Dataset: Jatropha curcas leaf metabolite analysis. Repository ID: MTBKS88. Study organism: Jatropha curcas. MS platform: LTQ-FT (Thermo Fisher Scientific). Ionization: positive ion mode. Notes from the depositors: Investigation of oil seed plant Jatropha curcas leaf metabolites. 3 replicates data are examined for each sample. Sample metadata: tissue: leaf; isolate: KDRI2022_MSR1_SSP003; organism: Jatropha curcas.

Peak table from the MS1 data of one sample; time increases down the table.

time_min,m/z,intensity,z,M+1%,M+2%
47.93,643.243,1.3e4,1,56,12
47.93,747.430,9.0e3,1,41,-
47.93,758.470,3.1e3,-,-,-
47.96,1359.854,7.9e3,-,-,-
47.96,643.268,6.1e3,1,24,-
47.96,1361.858,4.2e3,1,52,-
47.96,622.288,3.3e3,-,-,-
47.99,659.227,1.4e4,-,-,-
47.99,1285.835,6.2e3,1,95,-
47.99,379.039,6.0e3,-,-,-
47.99,311.001,3.1e3,-,-,-
48.03,561.840,1.1e4,-,-,-
48.10,1126.689,1.4e4,-,-,-
48.10,380.032,1.3e4,-,-,-
48.10,311.995,9.5e3,-,-,-
48.10,541.282,5.0e3,-,-,-
48.10,309.004,3.9e3,-,-,-
48.13,469.256,3.0e3,-,-,-
48.24,861.498,4.0e3,-,-,-
48.24,856.543,3.8e3,-,-,-
48.24,311.001,3.0e3,-,-,-
48.28,271.188,5.5e3,-,-,-
48.31,304.634,2.9e3,-,-,-
48.38,887.499,5.7e3,1,51,-
48.38,842.564,3.5e3,-,-,-
48.41,380.032,1.4e4,-,-,-
48.41,882.544,7.7e3,1,42,-
48.41,847.520,3.7e3,-,-,-
48.45,271.188,4.6e3,-,-,-
48.45,311.001,3.2e3,-,-,-
48.48,905.488,4.6e3,-,-,-
48.55,304.641,3.4e3,-,-,-
48.59,236.184,8.0e3,-,-,-
48.59,845.503,5.8e3,1,52,-
48.59,840.548,4.8e3,1,49,-
48.69,623.248,1.2e4,1,35,-
48.72,596.311,1.1e4,1,33,-
48.72,601.266,8.6e3,1,28,-
48.72,691.236,3.0e3,-,-,-
48.76,311.995,1.0e4,-,-,-
